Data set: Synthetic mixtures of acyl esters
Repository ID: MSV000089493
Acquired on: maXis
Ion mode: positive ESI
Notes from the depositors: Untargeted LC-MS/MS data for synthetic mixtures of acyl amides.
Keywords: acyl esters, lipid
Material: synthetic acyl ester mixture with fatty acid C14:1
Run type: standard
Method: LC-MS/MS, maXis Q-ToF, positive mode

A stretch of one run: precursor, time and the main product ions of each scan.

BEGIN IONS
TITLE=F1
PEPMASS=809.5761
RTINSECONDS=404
253.2166 14
329.1541 11
413.2625 23
583.3953 54
584.3961 19
639.4612 17
640.4647 9
807.0555 8
807.5522 9
809.5770 999
END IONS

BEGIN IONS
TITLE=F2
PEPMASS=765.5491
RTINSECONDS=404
253.2158 6
254.2208 6
762.5446 8
765.5490 999
END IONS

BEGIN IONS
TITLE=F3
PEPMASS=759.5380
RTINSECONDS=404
195.0973 10
253.2154 384
254.2208 64
279.1930 25
503.4078 94
504.4123 31
755.5663 15
756.5671 37
757.6318 87
759.5377 999
END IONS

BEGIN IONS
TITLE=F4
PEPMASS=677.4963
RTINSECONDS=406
338.2554 6
411.3233 14
412.3296 27
413.3307 6
677.4958 999
END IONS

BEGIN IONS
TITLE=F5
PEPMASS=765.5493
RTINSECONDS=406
253.2146 5
765.5477 999
END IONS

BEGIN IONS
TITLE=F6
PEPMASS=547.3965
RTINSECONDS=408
147.1180 31
175.1500 33
181.0824 35
235.1689 31
263.1667 31
308.2215 67
321.2032 317
363.2505 70
545.4089 467
547.3962 999
END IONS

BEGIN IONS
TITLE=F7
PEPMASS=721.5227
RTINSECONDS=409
721.5225 999
END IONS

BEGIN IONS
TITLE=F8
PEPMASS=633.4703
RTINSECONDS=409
407.2764 6
633.4698 999
END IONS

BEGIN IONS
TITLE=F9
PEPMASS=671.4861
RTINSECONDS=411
170.1527 17
195.1008 19
253.2158 483
254.2182 96
255.2258 19
426.3721 84
427.3744 22
668.5082 65
669.5142 25
671.4860 999
END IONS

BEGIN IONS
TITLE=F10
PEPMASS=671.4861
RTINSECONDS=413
170.1533 27
253.2158 999
254.2184 183
255.2227 20
426.3743 137
427.3752 40
444.3832 27
668.5078 34
669.5146 21
671.4843 259
END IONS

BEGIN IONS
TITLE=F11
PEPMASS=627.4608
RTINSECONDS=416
153.1262 19
189.1646 19
209.1900 19
253.2161 999
254.2196 155
255.2229 24
624.0300 18
624.4918 101
625.4916 48
627.4587 421
END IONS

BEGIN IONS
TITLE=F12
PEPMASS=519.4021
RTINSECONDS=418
155.1050 21
293.2087 999
294.2116 177
294.2803 40
295.2142 19
296.2955 19
314.3031 22
516.4377 77
517.3725 52
517.4409 63
END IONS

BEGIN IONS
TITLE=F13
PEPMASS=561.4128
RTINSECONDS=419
251.1641 12
335.2195 236
336.2231 54
363.2475 23
391.2833 52
392.2826 14
405.2999 25
406.3015 11
559.4333 50
561.4119 999
END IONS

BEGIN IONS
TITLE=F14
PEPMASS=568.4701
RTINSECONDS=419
149.1315 223
153.1277 608
167.1424 259
181.1593 158
209.1877 167
253.2166 999
254.2198 197
565.4435 308
566.4480 213
568.4742 154
END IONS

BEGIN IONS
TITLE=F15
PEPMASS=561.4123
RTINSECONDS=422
253.1389 40
293.1718 43
335.2203 193
351.2142 63
363.2487 50
558.4869 210
559.3947 42
559.4351 63
559.5042 148
561.4086 999
END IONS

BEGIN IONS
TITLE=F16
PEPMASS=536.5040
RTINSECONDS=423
296.2948 999
297.2981 194
299.0620 100
310.3110 572
311.3138 121
313.3213 937
314.3242 181
328.3213 748
329.3246 179
536.5046 44
END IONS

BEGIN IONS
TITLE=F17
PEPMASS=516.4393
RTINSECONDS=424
147.0622 23
149.0435 18
153.1263 54
268.2621 121
269.2673 29
281.0524 44
290.2436 128
299.0628 100
344.9822 26
516.4382 999
END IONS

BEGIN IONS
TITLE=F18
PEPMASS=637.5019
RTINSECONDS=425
237.1137 20
293.1343 18
295.1563 15
324.3289 15
409.1769 17
409.2950 30
634.4620 55
635.3660 14
635.4849 126
637.5016 999
END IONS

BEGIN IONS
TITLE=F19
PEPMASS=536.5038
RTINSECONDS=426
281.0501 54
296.2946 999
297.2980 201
299.0625 112
310.3109 602
311.3141 132
313.3214 899
314.3242 177
328.3214 787
329.3246 162
END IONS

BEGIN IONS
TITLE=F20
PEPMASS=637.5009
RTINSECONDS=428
153.1257 25
185.1510 17
409.2859 18
634.4660 45
635.4824 131
637.5011 999
END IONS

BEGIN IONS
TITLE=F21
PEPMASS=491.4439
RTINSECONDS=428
149.1310 97
233.2247 97
240.1973 44
251.2368 158
268.2630 999
269.2689 108
282.2440 97
286.2744 132
448.3765 41
488.3709 62
END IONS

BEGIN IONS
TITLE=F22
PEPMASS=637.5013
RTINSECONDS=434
267.2279 28
324.3283 40
407.2790 57
409.2881 92
410.3030 32
461.3653 31
634.4601 87
635.3727 27
635.4843 999
637.4970 176
END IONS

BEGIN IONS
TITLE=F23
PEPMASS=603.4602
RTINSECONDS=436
377.2631 77
378.2703 27
391.2867 33
419.3166 18
433.3304 22
447.3448 62
461.3628 97
462.3622 32
601.4805 61
603.4600 999
END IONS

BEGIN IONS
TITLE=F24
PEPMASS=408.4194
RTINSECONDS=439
149.1306 39
277.1430 34
287.1125 33
340.3575 68
366.3762 78
367.3828 51
408.4221 999
END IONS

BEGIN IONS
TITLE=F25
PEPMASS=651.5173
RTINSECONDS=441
193.0823 14
649.4514 109
649.5040 45
651.5180 999
END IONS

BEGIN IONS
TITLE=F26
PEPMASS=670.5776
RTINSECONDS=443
170.1543 139
252.2334 65
264.2300 76
339.2684 46
426.3739 741
427.3760 240
428.3763 45
444.3842 999
445.3864 405
446.3977 56
END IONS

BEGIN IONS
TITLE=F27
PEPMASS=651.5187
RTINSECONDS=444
423.3138 20
649.4501 107
649.4968 52
651.5198 999
END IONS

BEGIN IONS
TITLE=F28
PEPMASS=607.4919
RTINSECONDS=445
604.4039 15
605.4235 126
607.4919 999
END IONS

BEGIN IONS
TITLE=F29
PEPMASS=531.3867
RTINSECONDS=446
308.2941 121
310.3094 85
326.3082 66
328.3210 127
531.3867 999
END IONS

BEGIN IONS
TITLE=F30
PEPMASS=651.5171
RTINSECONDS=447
183.0651 5
350.3405 17
421.2966 13
422.2992 13
423.2969 10
424.3061 6
649.4514 61
649.4988 71
651.5166 999
END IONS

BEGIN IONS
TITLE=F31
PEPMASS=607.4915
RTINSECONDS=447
605.4252 68
605.5109 11
607.4912 999
END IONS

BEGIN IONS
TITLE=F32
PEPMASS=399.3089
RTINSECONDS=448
354.3705 314
355.3774 140
396.4206 145
397.4263 137
399.3067 999
END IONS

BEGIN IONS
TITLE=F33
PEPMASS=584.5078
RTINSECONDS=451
147.1178 62
253.2174 160
265.2523 115
323.2743 65
341.2876 141
342.2903 67
355.2632 307
356.2640 93
358.3108 999
359.3157 309
END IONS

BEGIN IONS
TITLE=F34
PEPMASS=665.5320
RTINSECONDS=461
439.2031 19
440.2119 7
495.2641 38
496.2639 18
551.3301 36
552.3330 18
607.3890 19
663.4644 62
663.5184 77
665.5323 999
END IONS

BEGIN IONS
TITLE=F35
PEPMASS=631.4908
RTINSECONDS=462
342.3419 15
405.3000 75
406.3013 13
419.3141 86
420.3155 18
433.3293 53
447.3454 58
448.3468 22
461.3644 41
631.4911 999
END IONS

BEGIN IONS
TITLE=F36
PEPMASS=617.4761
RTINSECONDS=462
253.2149 121
254.2252 33
323.2580 53
391.2845 34
475.3770 79
540.0045 33
558.0267 32
617.4777 999
END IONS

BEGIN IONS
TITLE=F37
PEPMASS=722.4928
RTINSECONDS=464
439.2042 148
495.2659 740
496.2695 292
551.3290 999
552.3318 400
607.3916 786
608.3932 388
663.4547 655
664.4570 255
685.4364 210
END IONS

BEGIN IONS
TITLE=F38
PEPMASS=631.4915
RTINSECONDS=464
195.0986 153
196.0991 68
245.2269 52
263.2352 76
363.2481 76
405.3087 52
629.4790 80
631.4910 999
END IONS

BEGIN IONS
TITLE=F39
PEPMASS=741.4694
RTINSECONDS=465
439.2026 128
495.2659 764
496.2701 235
551.3306 999
552.3340 337
553.3345 69
607.3929 784
608.3969 283
663.4556 600
664.4601 216
END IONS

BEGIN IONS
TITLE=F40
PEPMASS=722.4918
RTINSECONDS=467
439.2056 200
495.2658 909
496.2683 334
551.3284 999
552.3325 353
607.3923 801
608.3926 330
663.4542 571
664.4572 231
685.4347 196
END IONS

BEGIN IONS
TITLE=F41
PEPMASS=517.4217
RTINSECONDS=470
296.2979 156
314.3055 58
517.4229 999
END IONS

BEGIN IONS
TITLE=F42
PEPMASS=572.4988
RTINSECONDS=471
253.2203 60
348.3260 92
349.3311 52
350.3409 999
351.3522 28
569.5061 39
572.5031 99
END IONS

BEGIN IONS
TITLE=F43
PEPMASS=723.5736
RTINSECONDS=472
295.1158 8
495.2641 30
495.3596 14
551.3264 28
607.3918 28
663.4568 17
685.4265 11
721.5115 46
721.5626 34
723.5743 999
END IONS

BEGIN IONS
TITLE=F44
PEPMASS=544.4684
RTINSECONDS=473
195.1050 17
296.2952 60
297.2998 37
315.2890 33
318.2751 70
319.2781 14
544.4697 999
END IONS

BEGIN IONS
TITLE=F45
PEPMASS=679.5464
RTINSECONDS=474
237.1055 15
450.3276 17
677.4825 134
677.5339 54
679.5467 999
END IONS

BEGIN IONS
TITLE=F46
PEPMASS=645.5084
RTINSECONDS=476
209.1146 64
249.1842 20
321.2415 24
391.2824 30
419.3122 71
433.3276 75
447.3460 37
461.3620 38
643.4922 31
645.5065 999
END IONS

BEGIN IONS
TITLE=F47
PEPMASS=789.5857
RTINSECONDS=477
263.1569 10
517.4275 16
563.3927 384
564.3933 132
565.3967 26
785.6625 20
786.6625 66
787.5826 10
787.6644 26
789.5865 999
END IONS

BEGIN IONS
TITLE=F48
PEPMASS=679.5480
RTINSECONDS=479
212.2059 21
230.2121 14
451.3354 14
489.3987 15
676.5441 15
677.4749 105
677.5347 111
679.5481 999
END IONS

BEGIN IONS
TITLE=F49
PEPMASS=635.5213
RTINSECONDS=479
632.4907 28
632.5347 19
632.5699 22
633.4515 87
633.5338 16
635.5220 999
END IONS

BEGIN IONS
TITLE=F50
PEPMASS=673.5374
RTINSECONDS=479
447.3324 28
462.4695 30
489.3895 221
490.3957 56
503.4023 188
504.4102 53
531.4383 41
532.4519 26
671.5196 32
673.5382 999
END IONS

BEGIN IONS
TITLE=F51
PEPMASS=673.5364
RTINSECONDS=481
447.3458 85
489.3868 129
490.3938 73
503.4069 151
504.4091 89
517.4175 31
673.5356 999
END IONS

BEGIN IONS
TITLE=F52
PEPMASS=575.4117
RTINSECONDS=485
249.1808 39
345.2796 82
346.2809 80
572.4732 569
573.3941 51
573.4748 220
575.4127 999
END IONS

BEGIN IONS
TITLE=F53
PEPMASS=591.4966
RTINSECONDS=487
308.2955 13
352.3564 41
353.3469 8
364.3575 104
365.3630 23
366.3629 10
589.4284 138
591.4969 999
END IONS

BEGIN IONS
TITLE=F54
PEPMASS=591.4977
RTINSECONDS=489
308.2954 17
352.3578 29
353.3581 17
364.3575 241
365.3619 60
589.4309 143
591.4979 999
END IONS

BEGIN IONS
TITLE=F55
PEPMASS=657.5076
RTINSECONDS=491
223.1302 999
224.1349 142
249.1832 134
405.3000 79
431.3112 77
433.3276 87
447.3449 48
457.3650 225
458.3657 52
657.5070 388
END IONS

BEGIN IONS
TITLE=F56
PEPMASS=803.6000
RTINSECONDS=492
255.1232 20
283.2576 22
295.1516 19
577.4039 309
578.4109 125
803.5996 999
END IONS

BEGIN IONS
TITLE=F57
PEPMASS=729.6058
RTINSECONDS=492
251.1223 39
307.1855 42
399.3232 40
461.3643 65
505.3589 71
726.5905 78
727.5981 60
729.5998 999
END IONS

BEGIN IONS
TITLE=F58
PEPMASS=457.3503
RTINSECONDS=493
455.3295 42
457.3500 999
END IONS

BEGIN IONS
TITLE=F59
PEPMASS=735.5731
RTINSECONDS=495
177.1600 64
181.0829 59
471.3443 46
732.5521 59
733.5331 67
733.5874 151
735.5749 999
END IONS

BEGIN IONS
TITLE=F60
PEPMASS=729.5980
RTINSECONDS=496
307.1894 41
409.2966 43
447.3429 45
461.3564 59
471.3523 40
505.3454 52
669.6202 82
726.5825 84
727.5989 76
729.5984 999
END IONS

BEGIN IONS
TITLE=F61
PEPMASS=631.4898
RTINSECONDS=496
405.2916 168
503.4082 49
629.4620 47
631.4896 999
END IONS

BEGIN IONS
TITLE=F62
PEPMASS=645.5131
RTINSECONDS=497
321.2402 35
323.2531 179
324.2568 24
391.2750 32
405.2969 46
419.3117 196
420.3161 66
433.3320 22
434.3297 18
645.5060 999
END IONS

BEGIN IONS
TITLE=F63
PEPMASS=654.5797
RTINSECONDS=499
170.1523 84
177.1259 41
184.1681 41
238.2180 39
292.2612 35
428.3876 999
429.3925 244
430.4001 68
651.4407 36
651.5358 52
END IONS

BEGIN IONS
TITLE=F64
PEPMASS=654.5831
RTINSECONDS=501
170.1535 52
184.1683 43
210.1871 35
238.2123 40
241.2003 38
264.2320 34
428.3899 999
429.3934 360
651.4541 41
651.5516 102
END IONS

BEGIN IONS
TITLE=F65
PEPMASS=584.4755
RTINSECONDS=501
183.0604 439
345.2766 476
359.2927 726
584.4764 999
END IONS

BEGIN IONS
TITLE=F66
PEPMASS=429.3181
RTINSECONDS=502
428.3887 106
429.3198 999
429.3851 41
END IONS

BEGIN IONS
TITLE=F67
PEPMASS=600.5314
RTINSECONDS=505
372.3216 50
374.3377 605
375.3401 101
598.5071 85
600.5333 999
END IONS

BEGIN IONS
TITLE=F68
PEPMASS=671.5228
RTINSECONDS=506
237.1462 999
238.1492 129
239.1506 13
249.1832 111
445.3279 118
446.3309 43
457.3644 202
458.3705 65
669.5607 11
671.5239 372
END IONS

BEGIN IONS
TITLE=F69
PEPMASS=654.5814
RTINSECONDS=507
170.1507 47
197.0795 46
198.1832 38
221.1737 60
223.0958 43
341.2858 58
428.3887 999
429.3923 410
430.4004 46
585.4947 50
END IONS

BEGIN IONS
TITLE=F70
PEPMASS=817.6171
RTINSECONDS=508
591.4247 409
592.4223 124
593.4326 14
813.6932 12
814.7009 31
815.6985 19
817.6157 999
END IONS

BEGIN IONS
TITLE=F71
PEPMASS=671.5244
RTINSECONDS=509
237.1466 999
238.1502 121
249.1835 107
445.3308 114
446.3338 39
447.3431 14
457.3668 221
458.3698 80
459.3759 13
671.5251 364
END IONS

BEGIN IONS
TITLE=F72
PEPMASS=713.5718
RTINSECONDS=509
249.1843 17
303.2294 60
486.3658 22
487.3774 280
488.3814 96
489.3884 19
529.4247 251
530.4272 95
711.5647 28
713.5720 999
END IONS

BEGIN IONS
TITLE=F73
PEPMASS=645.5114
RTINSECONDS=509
181.0789 28
209.0805 25
307.1880 65
363.2484 73
419.3192 62
420.3168 51
643.5248 121
645.5078 999
END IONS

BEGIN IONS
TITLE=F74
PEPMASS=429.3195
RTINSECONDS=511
427.1984 48
427.3083 47
429.3215 999
END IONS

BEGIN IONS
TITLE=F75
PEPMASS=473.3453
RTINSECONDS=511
471.3309 73
473.3466 999
END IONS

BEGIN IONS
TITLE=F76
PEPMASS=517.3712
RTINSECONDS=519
515.3568 75
517.3705 999
END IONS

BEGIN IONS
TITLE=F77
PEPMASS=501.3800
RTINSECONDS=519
193.1278 52
501.3765 999
END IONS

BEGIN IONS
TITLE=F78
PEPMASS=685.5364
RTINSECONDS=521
249.1832 86
251.1256 49
251.1617 999
252.1635 173
457.3670 150
458.3714 57
459.3440 231
460.3521 63
683.5964 68
685.5388 449
END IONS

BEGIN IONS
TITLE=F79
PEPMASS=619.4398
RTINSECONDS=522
392.3890 408
393.3880 76
455.9878 39
477.9995 51
539.9966 40
617.3842 41
619.4383 999
END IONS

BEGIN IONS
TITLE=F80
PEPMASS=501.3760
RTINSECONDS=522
501.3775 999
END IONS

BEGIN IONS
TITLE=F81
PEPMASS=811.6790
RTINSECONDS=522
489.3806 83
809.6402 344
811.6815 999
END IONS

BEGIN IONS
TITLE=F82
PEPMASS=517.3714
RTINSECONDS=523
515.3536 125
517.3714 999
END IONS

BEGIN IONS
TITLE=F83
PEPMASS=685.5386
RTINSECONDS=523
249.1820 114
250.1795 28
251.1613 999
252.1681 125
363.2583 29
457.3663 274
458.3657 82
459.3472 125
683.6053 40
685.5399 448
END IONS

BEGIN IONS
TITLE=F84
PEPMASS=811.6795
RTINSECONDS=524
475.3746 28
476.3803 35
489.3902 113
490.4047 44
599.5048 46
809.5217 35
809.5859 41
809.6481 341
811.6746 999
END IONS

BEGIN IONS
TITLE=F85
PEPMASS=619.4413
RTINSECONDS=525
219.1367 42
392.3879 864
393.3910 273
540.0063 75
617.3331 33
617.3947 44
617.4755 37
619.4396 999
END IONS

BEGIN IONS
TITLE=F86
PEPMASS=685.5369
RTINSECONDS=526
249.1825 103
251.1613 999
252.1649 116
363.2537 56
457.3642 212
458.3654 49
459.3449 110
460.3508 40
461.3565 52
685.5369 337
END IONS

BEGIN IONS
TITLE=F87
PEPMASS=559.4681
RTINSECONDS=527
333.2701 45
517.4128 132
557.3606 58
557.4235 46
559.4703 999
END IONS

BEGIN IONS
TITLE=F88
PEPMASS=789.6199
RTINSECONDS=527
167.1436 9
179.1457 11
245.2237 12
431.3861 17
561.4097 15
786.6024 15
786.6752 23
787.6086 80
789.6218 999
END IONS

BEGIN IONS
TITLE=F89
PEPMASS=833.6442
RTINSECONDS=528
605.4385 296
606.4437 111
607.4522 44
831.6302 797
833.6465 999
END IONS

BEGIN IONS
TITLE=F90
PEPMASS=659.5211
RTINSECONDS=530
197.0764 21
236.1703 22
391.2776 34
433.3320 202
434.3354 48
503.4060 80
504.4138 31
573.5087 23
657.5415 42
659.5218 999
END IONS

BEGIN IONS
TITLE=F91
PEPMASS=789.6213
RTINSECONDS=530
181.0833 7
263.2372 9
561.4118 12
562.4181 7
786.5742 6
786.6677 6
787.6052 88
789.6212 999
END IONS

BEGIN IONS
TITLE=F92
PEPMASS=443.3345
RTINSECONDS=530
193.0800 25
197.0815 22
209.0783 23
235.1301 29
441.3171 31
443.3339 999
END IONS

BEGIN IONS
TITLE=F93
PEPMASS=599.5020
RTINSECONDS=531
237.1110 272
257.1475 307
279.1552 193
295.1496 246
331.2613 195
352.3550 539
374.3407 462
596.4899 207
597.3122 265
599.4954 999
END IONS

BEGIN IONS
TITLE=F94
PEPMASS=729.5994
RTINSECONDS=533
195.0972 25
305.2024 21
501.3881 21
505.3928 27
727.5896 84
729.6016 999
END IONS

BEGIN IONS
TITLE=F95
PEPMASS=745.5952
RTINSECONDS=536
251.1601 8
519.4007 66
520.3990 13
742.6375 9
743.6416 11
745.5945 999
END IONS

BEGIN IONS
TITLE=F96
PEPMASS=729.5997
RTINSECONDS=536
505.3862 104
727.6002 37
729.5988 999
END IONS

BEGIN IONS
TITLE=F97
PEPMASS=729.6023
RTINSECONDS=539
195.0988 18
505.3815 71
506.3968 21
729.6012 999
END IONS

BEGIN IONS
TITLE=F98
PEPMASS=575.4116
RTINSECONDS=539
310.3114 45
324.2845 44
573.4907 59
575.4139 999
END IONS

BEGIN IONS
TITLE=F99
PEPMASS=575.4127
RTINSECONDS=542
573.3935 29
573.4886 439
575.4128 999
END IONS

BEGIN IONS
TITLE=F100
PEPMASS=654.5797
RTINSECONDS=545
170.1507 61
266.2607 35
428.3887 999
429.3932 350
430.3959 51
651.4617 35
652.5609 38
END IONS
